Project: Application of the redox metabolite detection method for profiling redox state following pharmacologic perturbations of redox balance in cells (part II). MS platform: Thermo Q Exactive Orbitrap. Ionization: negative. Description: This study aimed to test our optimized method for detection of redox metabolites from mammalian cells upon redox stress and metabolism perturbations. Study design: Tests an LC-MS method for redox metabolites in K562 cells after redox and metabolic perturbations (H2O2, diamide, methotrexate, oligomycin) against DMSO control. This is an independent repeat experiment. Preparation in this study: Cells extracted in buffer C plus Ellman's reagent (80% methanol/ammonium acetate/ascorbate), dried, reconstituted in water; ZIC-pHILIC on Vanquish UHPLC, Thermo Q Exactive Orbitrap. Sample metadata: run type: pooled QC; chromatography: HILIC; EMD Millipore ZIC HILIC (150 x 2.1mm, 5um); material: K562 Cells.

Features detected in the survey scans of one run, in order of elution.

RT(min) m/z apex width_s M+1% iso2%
1.11 280.096 3.5e4 9 - -
1.11 221.105 2.7e4 4 - -
1.15 90.010 6.1e4 46 - -
1.15 145.016 6.1e4 11 - -
1.15 113.061 5.7e4 33 - -
1.15 254.105 5.6e4 15 - -
1.15 210.079 5.4e4 11 - -
1.15 172.052 4.5e4 22 - -
1.15 231.052 4.1e4 7 - -
1.15 248.068 3.3e4 7 - -
1.15 300.110 2.9e4 7 - -
1.15 250.948 2.8e4 7 - -
1.15 283.095 2.8e4 7 - -
1.15 308.090 2.8e4 9 - -
1.15 265.085 2.8e4 11 - -
1.15 284.863 2.6e4 9 - -
1.15 490.875 2.6e4 7 - -
1.17 268.120 3.5e4 16 - -
1.19 134.073 1.4e5 47 - -
1.19 108.020 1.4e5 28 - -
1.19 156.941 1.0e5 63 - -
1.19 138.941 1.0e5 35 - -
1.19 146.072 9.2e4 59 - -
1.19 142.016 8.5e4 21 - -
1.19 224.931 8.1e4 47 - -
1.19 107.942 8.0e4 24 - -
1.19 316.891 7.1e4 26 - -
1.19 150.031 7.0e4 28 - -
1.19 94.030 6.8e4 20 - -
1.19 137.047 6.0e4 20 - -
1.19 179.046 6.0e4 25 - -
1.19 193.073 5.4e4 32 - -
1.19 243.089 5.2e4 11 - -
1.19 174.079 5.0e4 25 - -
1.19 172.143 5.0e4 15 - -
1.19 177.078 4.9e4 40 - -
1.19 191.094 4.9e4 19 - -
1.19 132.020 4.8e4 13 - -
1.19 240.089 4.8e4 11 - -
1.19 149.097 4.7e4 30 - -
1.19 256.121 4.5e4 20 - -
1.19 151.088 4.3e4 11 - -
1.19 138.056 4.2e4 26 - -
1.19 270.100 4.1e4 7 - -
1.19 142.041 4.0e4 9 - -
1.19 239.069 3.9e4 7 - -
1.19 225.186 3.5e4 9 - -
1.19 257.116 3.5e4 18 - -
1.19 227.129 3.4e4 4 - -
1.19 225.090 3.3e4 9 - -
1.19 265.121 3.1e4 17 - -
1.19 301.106 3.0e4 4 - -
1.19 286.131 3.0e4 9 - -
1.19 289.095 2.8e4 7 - -
1.19 239.105 2.8e4 15 - -
1.19 294.111 2.7e4 13 - -
1.19 227.068 2.6e4 4 - -
1.21 282.111 3.2e4 9 - -
1.22 130.041 2.2e5 42 - -
1.22 132.930 2.2e5 104 - -
1.22 146.047 2.0e5 36 - -
1.22 216.854 1.9e5 11 - -
1.22 145.052 1.8e5 36 - -
1.22 116.025 1.7e5 26 - -
1.22 91.030 1.6e5 35 - -
1.22 175.063 1.6e5 23 - -
1.22 159.068 1.6e5 33 - -
1.22 134.036 1.5e5 26 - -
1.22 144.057 1.4e5 27 - -
1.22 150.067 1.4e5 41 - -
1.22 117.021 1.3e5 23 - -
1.22 169.016 1.3e5 23 - -
1.22 119.061 1.2e5 28 - -
1.22 170.047 1.2e5 26 - -
1.22 160.052 1.1e5 25 - -
1.22 189.078 1.1e5 27 - -
1.22 135.068 9.5e4 38 - -
1.22 141.938 9.3e4 30 - -
1.22 164.083 8.9e4 23 - -
1.22 176.083 8.9e4 30 - -
1.22 158.047 8.8e4 23 - -
1.22 158.072 8.7e4 21 - -
1.22 198.079 8.6e4 23 - -
1.22 120.020 8.4e4 29 - -
1.22 147.068 8.1e4 33 - -
1.22 160.088 8.0e4 22 - -
1.22 162.031 7.8e4 29 - -
1.22 201.078 7.8e4 41 - -
1.22 228.089 7.8e4 12 - -
1.22 137.072 7.7e4 13 - -
1.22 161.914 7.5e4 17 - -
1.22 143.036 7.5e4 25 - -
1.22 147.057 7.4e4 31 - -
1.22 172.063 7.0e4 9 - -
1.22 220.073 6.9e4 7 - -
1.22 99.926 6.8e4 44 - -
1.22 174.067 6.7e4 31 - -
1.22 133.052 6.7e4 23 - -
1.22 214.074 6.6e4 17 - -
1.22 127.927 6.6e4 15 - -
1.22 185.058 6.5e4 9 - -
1.22 93.021 6.5e4 11 - -
1.22 200.094 6.3e4 23 - -
1.22 149.083 6.3e4 9 - -
1.22 161.083 6.2e4 36 - -
1.22 226.074 6.1e4 9 - -
1.22 163.113 6.1e4 30 - -
1.22 172.088 6.1e4 24 - -
1.22 228.053 6.0e4 9 - -
1.22 130.051 5.9e4 24 - -
1.22 111.938 5.9e4 33 - -
1.22 201.906 5.8e4 28 - -
1.22 216.089 5.7e4 36 - -
1.22 158.036 5.7e4 22 - -
1.22 231.089 5.6e4 15 - -
1.22 92.022 5.6e4 97 - -
1.22 182.047 5.4e4 29 - -
1.22 260.116 5.3e4 7 - -
1.22 156.057 5.3e4 31 - -
1.22 227.094 5.2e4 9 - -
1.22 231.125 5.1e4 7 - -
1.22 206.057 5.0e4 11 - -
1.22 159.948 4.8e4 11 - -
1.22 191.108 4.8e4 17 - -
1.22 230.105 4.7e4 9 - -
1.22 183.067 4.6e4 11 - -
1.22 258.100 4.5e4 26 - -
1.22 123.031 4.5e4 22 - -
1.22 178.099 4.4e4 20 - -
1.22 222.915 4.4e4 13 - -
1.22 170.011 4.4e4 11 - -
1.22 162.104 4.3e4 11 - -
1.22 240.126 4.3e4 9 - -
1.22 241.121 4.2e4 11 - -
1.22 270.136 4.2e4 9 - -
1.22 229.145 4.2e4 9 - -
1.22 227.105 4.2e4 13 - -
1.22 212.058 4.2e4 13 - -
1.22 237.090 4.1e4 9 - -
1.22 343.873 4.0e4 9 - -
1.22 244.121 3.9e4 20 - -
1.22 280.132 3.8e4 7 - -
1.22 232.121 3.8e4 7 - -
1.22 244.986 3.8e4 9 - -
1.22 275.115 3.8e4 7 - -
1.22 245.068 3.7e4 5 - -
1.22 207.089 3.7e4 15 - -
1.22 254.141 3.7e4 4 - -
1.22 127.015 3.7e4 15 - -
1.22 218.105 3.6e4 17 - -
1.22 241.109 3.5e4 11 - -
1.22 259.084 3.5e4 9 - -
1.22 279.100 3.5e4 7 - -
1.22 228.126 3.4e4 13 - -
1.22 256.084 3.4e4 11 - -
1.22 319.143 3.4e4 9 - -
1.22 255.137 3.4e4 13 - -
1.22 338.174 3.4e4 4 - -
1.22 431.031 3.4e4 7 - -
1.22 311.127 3.4e4 7 - -
1.22 233.068 3.4e4 9 - -
1.22 264.100 3.3e4 7 - -
1.22 282.136 3.3e4 9 - -
1.22 249.100 3.3e4 9 - -
1.22 260.079 3.2e4 11 - -
1.22 299.126 3.2e4 9 - -
1.22 281.079 3.1e4 7 - -
1.22 301.143 3.1e4 7 - -
1.22 280.121 3.0e4 7 - -
1.22 239.094 3.0e4 11 - -
1.22 267.136 3.0e4 9 - -
1.22 263.115 3.0e4 7 - -
1.22 285.147 3.0e4 7 - -
1.22 234.150 3.0e4 11 - -
1.22 232.109 3.0e4 7 - -
1.22 274.095 2.9e4 9 - -
1.24 255.100 3.8e4 20 - -
1.24 272.116 3.7e4 9 - -
1.24 283.132 3.1e4 11 - -
1.26 114.934 2.0e5 35 - -
1.26 138.911 1.7e5 36 - -
1.26 118.927 1.5e5 33 - -
1.26 123.934 1.1e5 46 - -
1.26 136.892 9.3e4 15 - -
1.26 256.846 5.4e4 11 - -
1.26 188.094 5.1e4 13 - -
1.26 186.079 5.0e4 24 - -
1.26 136.041 5.0e4 20 - -
1.26 213.078 4.8e4 13 - -
1.26 156.921 4.8e4 24 - -
1.26 233.105 4.7e4 14 - -
1.26 238.084 4.3e4 15 - -
1.26 257.105 4.2e4 7 - -
1.26 234.089 3.9e4 9 - -
1.26 224.094 3.9e4 9 - -
1.26 251.105 3.7e4 11 - -
1.26 144.021 3.7e4 11 - -
1.26 235.084 3.6e4 11 - -
1.26 243.100 3.5e4 9 - -
1.26 253.121 3.4e4 9 - -
1.26 313.142 3.1e4 7 - -
1.26 260.849 3.1e4 9 - -
1.26 287.126 3.1e4 7 - -
1.26 328.017 3.0e4 15 - -
1.26 238.913 3.0e4 9 - -
1.26 254.221 2.9e4 11 - -
1.26 309.147 2.9e4 9 - -
1.26 345.868 2.9e4 4 - -
1.26 271.095 2.8e4 15 - -
1.26 310.142 2.7e4 9 - -
1.26 324.122 2.7e4 7 - -
1.26 309.111 2.7e4 7 - -
1.26 247.171 2.7e4 11 - -
1.26 291.111 2.6e4 9 - -
1.29 178.903 1.3e5 30 - -
1.29 180.078 5.3e4 26 - -
1.29 120.972 4.5e4 24 - -
1.29 260.129 3.2e4 11 - -
1.33 115.004 3.8e4 17 - -
1.33 88.040 3.6e4 11 - -
1.33 377.984 2.9e4 17 - -
1.33 258.136 2.9e4 7 - -
1.37 244.875 7.2e4 30 - -
1.37 135.045 6.0e4 28 - -
1.37 156.067 4.9e4 24 - -
1.37 86.025 4.5e4 46 - -
1.37 181.062 3.8e4 15 - -
1.37 234.158 3.7e4 13 - -
1.37 224.878 3.2e4 15 - -
1.40 168.031 4.3e4 20 - -
1.40 222.089 3.4e4 9 - -
1.40 107.050 3.2e4 11 - -
1.44 200.174 5.6e4 33 - -
1.44 206.950 5.2e4 17 - -
1.44 156.943 4.7e4 20 - -
1.44 229.110 4.3e4 6 - -
1.44 334.897 4.3e4 15 - -
1.44 159.103 3.7e4 15 - -
1.44 108.057 3.3e4 13 - -
1.44 328.926 3.2e4 15 - -
1.44 149.083 2.8e4 11 - -
1.44 236.174 2.7e4 15 - -
1.46 272.019 3.7e4 17 - -
1.48 140.978 5.7e4 17 - -
1.48 310.878 5.5e4 15 - -
1.48 141.092 5.1e4 22 - -
1.48 149.047 4.3e4 9 - -
1.48 200.058 3.8e4 15 - -
1.48 137.047 3.4e4 9 - -
1.48 179.083 3.3e4 9 - -
1.48 261.099 2.8e4 7 - -
1.51 244.906 8.0e4 20 - -
1.51 112.999 5.1e4 17 - -
1.51 224.083 4.9e4 12 - -
1.51 172.958 4.2e4 13 - -
1.51 225.150 3.7e4 20 - -
1.51 232.084 3.6e4 7 - -
1.51 124.945 3.1e4 13 - -
1.51 191.057 3.0e4 15 - -
1.51 330.895 2.8e4 7 - -
1.51 341.197 2.7e4 7 - -
1.51 290.030 2.7e4 13 - -
1.55 166.958 4.4e4 17 - -
1.55 123.902 4.2e4 9 - -
1.55 244.986 3.6e4 13 - -
1.58 155.108 6.8e4 24 - -
1.58 103.999 4.6e4 30 - -
1.58 156.057 3.6e4 11 - -
1.58 210.078 3.2e4 11 - -
1.58 234.150 2.7e4 4 - -
1.62 122.036 2.3e5 24 - -
1.62 788.552 1.8e5 9 - -
1.62 887.571 1.6e5 6 - -
1.62 774.547 1.6e5 11 - -
1.62 911.569 1.1e5 6 - -
1.62 465.305 8.8e4 5 - -
1.62 245.105 4.6e4 6 - -
1.62 321.211 4.4e4 6 - -
1.62 244.084 4.1e4 6 - -
1.62 224.094 3.5e4 11 - -
1.62 241.085 3.4e4 6 - -
1.62 172.088 3.4e4 9 - -
1.62 324.158 3.3e4 4 - -
1.62 269.212 3.0e4 6 - -
1.62 232.084 2.7e4 6 - -
1.62 227.105 2.6e4 6 - -
1.66 714.512 2.0e5 15 53 -
1.66 700.533 1.9e5 17 - -
1.66 223.028 1.8e5 10 - -
1.66 834.531 1.8e5 9 - -
1.66 760.520 1.7e5 9 40 90
1.66 313.079 1.6e5 11 - -
1.66 688.497 1.3e5 13 27 -
1.66 720.501 1.3e5 11 - -
1.66 833.523 1.1e5 9 - -
1.66 273.127 1.1e5 4 - -
1.66 740.527 1.0e5 9 - -
1.66 772.533 8.1e4 11 - -
1.66 157.919 7.6e4 13 - -
1.66 236.125 7.5e4 24 - -
1.66 365.343 7.2e4 10 - -
1.66 698.562 6.7e4 13 34 -
1.66 828.581 6.7e4 9 - -
1.66 672.499 6.5e4 13 - -
1.66 726.549 6.2e4 11 - -
1.66 241.057 5.4e4 6 - -
1.66 337.206 4.8e4 15 - -
1.66 367.359 4.7e4 11 - -
1.66 339.328 4.4e4 13 - -
1.66 331.000 4.0e4 4 - -
1.66 644.601 3.9e4 12 - -
1.66 227.093 3.6e4 9 - -
1.66 240.144 3.3e4 6 - -
1.66 229.073 3.3e4 13 - -
1.66 492.872 3.2e4 6 - -
1.66 236.174 3.2e4 4 - -
1.66 299.027 3.0e4 6 - -
1.66 698.489 3.0e4 6 - -
1.66 299.127 2.9e4 6 - -
1.66 463.266 2.9e4 6 - -
1.66 284.152 2.9e4 6 - -
1.66 256.084 2.9e4 13 - -
1.68 536.505 1.4e5 7 - -
1.68 534.489 8.8e4 9 39 -
1.69 870.591 1.8e5 11 61 -
1.69 673.485 1.7e5 15 43 -
1.69 353.201 1.6e5 7 - -
1.69 892.576 1.5e5 11 63 -
1.69 806.560 1.4e5 15 61 -
1.69 840.546 1.3e5 9 - -
1.69 91.176 1.3e5 15 - -
1.69 874.623 1.2e5 19 - -
1.69 537.508 8.3e4 9 - -
1.69 292.192 7.9e4 44 - -
1.69 253.145 7.5e4 10 - -
1.69 94.068 7.3e4 17 - -
1.69 169.087 6.8e4 32 - -
1.69 689.478 6.0e4 6 - -
1.69 91.288 5.9e4 15 - -
1.69 226.110 5.7e4 6 - -
1.69 221.155 5.5e4 45 - -
1.69 419.258 5.5e4 6 - -
1.69 298.047 5.5e4 9 - -
1.69 327.233 5.1e4 6 - -
1.69 311.296 4.4e4 9 - -
1.69 337.311 4.4e4 4 - -
1.69 229.109 4.2e4 11 - -
1.69 381.232 4.0e4 6 - -
1.69 244.120 4.0e4 4 - -
1.69 431.031 3.5e4 6 - -
1.69 258.136 3.4e4 4 - -
1.69 396.962 3.4e4 6 - -
1.69 309.146 3.4e4 6 - -
1.69 272.116 3.2e4 6 - -
1.69 243.124 3.1e4 6 - -
1.69 283.256 3.0e4 6 - -
1.73 269.249 2.1e5 16 - -
1.73 143.916 2.1e5 69 - -
1.73 91.178 1.9e5 17 - -
1.73 267.233 1.5e5 12 - -
1.73 758.576 1.3e5 15 - -
1.73 738.496 1.2e5 6 - -
1.73 776.554 1.0e5 11 - -
1.73 645.452 1.0e5 11 33 -
1.73 91.289 8.6e4 15 - -
1.73 832.575 8.2e4 15 - -
1.73 834.590 7.8e4 11 - -
1.73 88.063 7.8e4 13 - -
1.73 698.518 7.2e4 11 - -
1.73 298.156 7.2e4 8 - -
1.73 327.180 6.8e4 6 - -
1.73 196.984 6.7e4 35 - -
1.73 154.051 6.0e4 13 - -
1.73 88.062 5.7e4 11 - -
1.73 94.067 5.5e4 13 - -
1.73 239.129 5.5e4 4 - -
1.73 309.280 5.2e4 11 - -
1.73 397.227 5.1e4 13 - -
1.73 224.002 5.0e4 11 - -
1.73 223.134 4.9e4 18 - -
1.73 307.264 4.6e4 9 - -
1.73 256.120 3.9e4 15 - -
1.73 237.089 3.4e4 6 - -
1.73 243.089 3.3e4 4 - -
1.75 309.101 5.1e4 11 - -
1.76 279.233 2.1e5 28 26 -
1.76 369.981 2.1e5 6 - -
1.76 260.992 1.8e5 8 - -
1.76 349.009 1.6e5 9 31 -
1.76 671.468 1.3e5 11 32 -
1.76 744.556 1.3e5 19 - -
1.76 616.474 9.4e4 14 - -
1.76 275.979 9.1e4 10 - -
1.76 220.147 9.0e4 17 - -
1.76 780.580 8.9e4 11 - -
1.76 170.028 8.6e4 13 - -
1.76 832.611 8.3e4 17 - -
1.76 276.988 7.7e4 9 - -
1.76 617.478 7.2e4 9 - -
1.76 437.241 6.6e4 14 - -
